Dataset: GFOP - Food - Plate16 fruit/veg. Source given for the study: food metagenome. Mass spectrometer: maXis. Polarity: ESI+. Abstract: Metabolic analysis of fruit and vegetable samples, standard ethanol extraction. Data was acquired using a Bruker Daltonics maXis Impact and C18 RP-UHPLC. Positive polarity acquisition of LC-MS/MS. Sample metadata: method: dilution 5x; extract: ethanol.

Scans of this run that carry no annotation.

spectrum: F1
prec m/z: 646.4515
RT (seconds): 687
#Peak m/z,I
563.3818,10000
380.2460,9639
438.2882,8184
447.3014,7578
621.4178,7334
389.2465,6787
505.3398,6606
342.2295,6304
533.3225,5938
228.8180,5029
117.0920,4910
409.7621,4727
632.4222,4666

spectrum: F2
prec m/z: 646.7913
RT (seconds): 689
#Peak m/z,I
505.3340,10000
475.2905,8198
447.2910,7949
438.2837,7451
389.2490,6958
549.4818,6333
117.0916,6211
87.0478,6147
525.3474,5840
632.4208,5527
632.1097,5464
621.4202,5156
539.8486,5029
337.1007,4907

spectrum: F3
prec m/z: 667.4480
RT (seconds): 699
#Peak m/z,I
667.4484,10000
651.7695,509
389.2531,450
467.3089,424
621.4175,384
423.2692,361
549.4875,342
380.2464,338
539.3411,296
652.1006,292
453.2854,279
171.1025,273
417.2543,266
591.3731,263

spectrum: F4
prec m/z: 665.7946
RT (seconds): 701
#Peak m/z,I
651.7636,10000
447.2992,9536
409.2734,7178
510.3233,6157
452.2823,6064
563.3868,5186
505.3352,5044
649.4174,4629
117.0862,4583
494.5670,4490
380.7471,4397
87.0449,4214
389.2446,4214
621.4216,4167

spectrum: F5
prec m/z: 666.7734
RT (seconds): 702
#Peak m/z,I
666.7690,10000
563.3719,903
438.2820,808
389.2522,735
649.4246,707
549.4865,696
447.2912,679
409.2693,623
505.3434,623
525.3495,561
117.0917,556
506.3408,544
452.2865,511
475.2916,511

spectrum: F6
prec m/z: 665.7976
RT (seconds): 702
#Peak m/z,I
651.7775,10000
117.0887,9741
452.2861,8711
494.5660,7871
496.3352,6841
651.4343,6582
549.4866,6450
481.3042,6128
409.2704,6001
510.3299,5938
563.3773,5679
568.3644,5679
475.2842,5420
417.2447,5356

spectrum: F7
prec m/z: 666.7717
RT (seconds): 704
#Peak m/z,I
666.7720,10000
409.2710,1755
571.4657,1222
438.2883,1077
380.2463,1057
505.3282,1047
447.3044,1018
175.1340,1008
445.2726,980
467.3019,980
621.4120,980
563.3760,970
622.0284,960
244.1638,815

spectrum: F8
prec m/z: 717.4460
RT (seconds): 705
#Peak m/z,I
717.4417,10000
461.2036,3054
437.2051,1204
599.5042,908
621.4830,850
601.5189,732
600.5106,715
462.2115,702
573.4813,684
148.9965,659
124.9366,518
142.9504,503
595.4662,485
438.2112,467

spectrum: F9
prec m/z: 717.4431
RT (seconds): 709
#Peak m/z,I
717.4434,10000
461.2039,2590
437.2035,1153
621.4883,1009
599.5051,735
148.9985,657
601.5178,643
573.4899,624
600.5081,527
595.4656,498
623.5009,472
124.9371,451
120.9663,390
142.9480,364

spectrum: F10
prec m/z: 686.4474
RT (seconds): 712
#Peak m/z,I
686.4521,10000
575.5081,983
683.4444,564
670.7816,386
576.5106,360
481.3037,317

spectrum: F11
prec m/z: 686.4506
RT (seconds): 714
#Peak m/z,I
686.4500,10000
575.5027,1718
670.7798,536
475.2916,511
417.2493,466
683.4503,444
87.0450,378
671.1164,363
576.5018,355
423.7643,337
447.3018,322
509.3151,322
568.3727,300
394.2461,296

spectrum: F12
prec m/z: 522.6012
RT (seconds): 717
#Peak m/z,I
522.5974,10000
520.5823,2576

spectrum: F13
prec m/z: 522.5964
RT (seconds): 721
#Peak m/z,I
522.5958,10000
520.5787,2379
270.3182,454
466.5382,217

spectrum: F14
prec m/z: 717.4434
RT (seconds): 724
#Peak m/z,I
717.4415,10000
461.2060,2367
621.4858,1368
599.5020,1035
600.5096,903
437.2057,782
601.5173,721
438.2072,684
124.9410,585
573.4796,574
622.4840,505
148.9981,461
462.1973,432
623.4902,362

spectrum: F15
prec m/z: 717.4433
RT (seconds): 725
#Peak m/z,I
717.4442,10000
461.2040,4128
599.5022,1729
601.5179,1218
437.2021,1214
621.4871,866
622.4958,853
623.5014,831
148.9968,809
600.5121,760
595.4745,748
142.9498,743
462.2078,651
602.5275,602

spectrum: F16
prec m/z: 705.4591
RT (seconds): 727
#Peak m/z,I
705.4657,10000
423.2560,1053
690.4630,947
539.8539,747
690.7972,740
475.2912,726
200.1221,705
533.3361,705
703.5826,619
481.8168,591

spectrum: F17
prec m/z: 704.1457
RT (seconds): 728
#Peak m/z,I
690.1269,10000
365.2229,9189
475.2870,7573
394.7418,6836
510.3254,6470
533.3243,5664

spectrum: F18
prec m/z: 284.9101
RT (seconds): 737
#Peak m/z,I
201.0533,10000
135.0446,3247
143.0510,1909
115.0554,1790
228.8958,1691
171.0425,1288
202.0580,1282
116.9713,1129
238.8786,1075
233.8997,944
210.8827,775
173.0598,655
159.0434,502
133.9727,491

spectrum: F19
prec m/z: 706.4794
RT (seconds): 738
#Peak m/z,I
706.4851,10000
703.5945,1057
447.3599,1052
496.3324,699
704.6088,649
380.2524,626
505.3313,565
563.3865,509
409.2670,442
280.2662,431
409.7585,425

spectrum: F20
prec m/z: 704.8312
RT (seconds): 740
#Peak m/z,I
563.3751,10000
621.4171,7418

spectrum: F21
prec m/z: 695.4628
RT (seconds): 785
#Peak m/z,I
575.5044,10000
597.4828,8706
695.4621,6074
598.4879,4983
576.5061,4111
120.9668,2959
599.4999,1014
577.5137,807
239.2356,738
433.2318,662
439.2225,628
109.1010,554
263.2394,536
600.5068,460

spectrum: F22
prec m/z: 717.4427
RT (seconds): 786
#Peak m/z,I
717.4442,10000
461.2047,2488
437.2043,1500
621.4857,1453
599.5030,1385
601.5215,825
462.2060,743
622.4899,613
623.5024,613
575.4949,526
124.9378,517
600.5029,509
142.9479,393
438.2078,373

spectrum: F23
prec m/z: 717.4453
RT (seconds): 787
#Peak m/z,I
717.4446,10000
461.2038,2715
621.4837,1667
437.2037,1631
599.5047,1415
120.9675,1110
601.5178,930
623.5010,732
462.2088,631
600.5132,576
573.4908,551
575.5042,539
124.9371,528
142.9475,526
